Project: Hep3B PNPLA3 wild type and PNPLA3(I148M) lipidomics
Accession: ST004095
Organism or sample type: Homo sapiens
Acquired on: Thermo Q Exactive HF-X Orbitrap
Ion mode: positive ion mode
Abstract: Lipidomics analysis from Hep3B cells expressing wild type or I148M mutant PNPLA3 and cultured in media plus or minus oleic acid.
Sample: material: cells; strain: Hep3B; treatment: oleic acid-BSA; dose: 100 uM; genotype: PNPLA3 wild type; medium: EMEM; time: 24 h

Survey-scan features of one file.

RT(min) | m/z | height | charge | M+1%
21.76 | 261.258 | 4.1e6 | 1 | 25
21.76 | 245.226 | 3.1e6 | - | -
21.76 | 285.258 | 2.7e6 | - | -
21.76 | 207.211 | 2.0e6 | - | -
21.76 | 221.226 | 1.9e6 | - | -
21.76 | 271.242 | 1.5e6 | - | -
21.76 | 724.661 | 1.3e6 | - | -
21.76 | 219.649 | 1.2e6 | - | -
21.76 | 738.699 | 1.2e6 | - | -
21.76 | 241.195 | 1.1e6 | - | -
21.76 | 219.096 | 1.0e6 | - | -
21.76 | 302.788 | 9.2e5 | - | -
21.77 | 371.435 | 5.0e6 | - | -
21.77 | 367.286 | 4.7e6 | - | -
21.77 | 651.607 | 3.8e6 | 1 | 53
21.77 | 673.589 | 3.4e6 | 1 | 62
21.77 | 218.978 | 3.0e6 | - | -
21.77 | 369.221 | 2.7e6 | - | -
21.77 | 299.273 | 2.7e6 | - | -
21.77 | 369.308 | 2.4e6 | - | -
21.77 | 680.480 | 2.2e6 | - | -
21.77 | 219.089 | 2.2e6 | - | -
21.77 | 570.458 | 2.1e6 | - | -
21.77 | 218.866 | 2.0e6 | 3 | 62
21.77 | 1306.325 | 1.7e6 | - | -
21.77 | 1060.928 | 1.6e6 | - | -
21.77 | 689.564 | 1.3e6 | - | -
21.77 | 218.984 | 1.2e6 | - | -
21.77 | 243.204 | 9.9e5 | - | -
21.77 | 329.803 | 7.8e5 | - | -
21.79 | 1305.338 | 1.7e6 | - | -
21.79 | 1005.858 | 1.2e6 | - | -
21.80 | 1324.179 | 3.6e6 | 1 | 121
21.80 | 758.682 | 7.4e5 | - | -
21.82 | 1943.821 | 6.5e6 | 1 | 154
21.82 | 1062.942 | 6.0e6 | 1 | 69
21.82 | 998.912 | 4.2e6 | - | -
21.82 | 391.284 | 1.7e6 | - | -
21.83 | 1333.249 | 3.2e6 | 1 | 87
21.83 | 1276.192 | 1.9e6 | - | -
21.83 | 256.263 | 8.9e5 | - | -
21.83 | 1397.282 | 8.6e5 | 1 | 114
21.83 | 725.609 | 7.5e5 | - | -
21.83 | 925.820 | 7.4e5 | - | -
21.83 | 371.315 | 5.3e5 | - | -
21.85 | 745.657 | 7.5e6 | - | -
21.85 | 1300.263 | 4.5e6 | 1 | 96
21.85 | 1958.839 | 1.3e6 | 1 | 72
21.85 | 716.552 | 5.2e5 | - | -
21.86 | 1931.819 | 5.6e6 | 1 | 143
21.86 | 663.454 | 4.2e6 | 1 | 49
21.86 | 1272.156 | 3.4e6 | 1 | 83
21.86 | 1896.752 | 3.0e6 | 1 | 171
21.86 | 301.289 | 2.9e6 | - | -
21.86 | 683.656 | 2.9e6 | 1 | 27
21.86 | 210.306 | 2.2e6 | - | -
21.86 | 725.688 | 2.1e6 | - | -
21.86 | 1291.213 | 1.8e6 | - | -
21.86 | 210.418 | 1.7e6 | - | -
21.86 | 993.937 | 1.5e6 | 1 | 93
21.86 | 210.195 | 1.5e6 | - | -
21.86 | 904.829 | 1.4e6 | 1 | 55
21.86 | 1290.211 | 1.4e6 | - | -
21.86 | 591.571 | 6.5e5 | - | -
21.88 | 1034.911 | 4.0e6 | 1 | 90
21.88 | 864.839 | 2.0e6 | 1 | 57
21.88 | 1996.855 | 1.7e6 | 1 | 59
21.88 | 1033.969 | 9.5e5 | - | -
21.88 | 403.233 | 7.9e5 | - | -
21.88 | 1995.851 | 7.6e5 | - | -
21.88 | 890.853 | 7.5e5 | - | -
21.89 | 751.637 | 3.9e6 | 1 | 65
21.89 | 729.659 | 3.0e6 | 1 | 46
21.89 | 1475.329 | 2.2e6 | - | -
21.89 | 1411.297 | 1.6e6 | 1 | 92
21.89 | 631.566 | 1.0e6 | - | -
21.89 | 739.704 | 9.5e5 | - | -
21.89 | 1017.881 | 7.6e5 | - | -
21.89 | 384.348 | 5.3e5 | - | -
21.90 | 1612.497 | 2.3e6 | - | -
21.90 | 1008.896 | 2.0e6 | - | -
21.90 | 313.143 | 1.3e6 | - | -
21.90 | 760.673 | 1.3e6 | - | -
21.90 | 659.599 | 1.2e6 | - | -
21.90 | 723.512 | 9.9e5 | - | -
21.90 | 512.416 | 9.5e5 | - | -
21.90 | 231.093 | 5.4e5 | - | -
21.92 | 603.534 | 7.0e6 | 1 | 39
21.92 | 1028.958 | 4.2e6 | 1 | 56
21.92 | 996.041 | 3.5e6 | - | -
21.92 | 1027.940 | 2.1e6 | - | -
21.92 | 1715.559 | 2.0e6 | 1 | 151
21.92 | 246.723 | 1.5e6 | - | -
21.92 | 246.974 | 1.2e6 | - | -
21.92 | 246.730 | 1.1e6 | - | -
21.92 | 969.887 | 9.8e5 | - | -
21.92 | 408.368 | 7.0e5 | - | -
21.92 | 420.332 | 5.5e5 | - | -
21.93 | 1007.841 | 6.7e6 | 1 | 69
21.93 | 246.981 | 9.4e5 | - | -
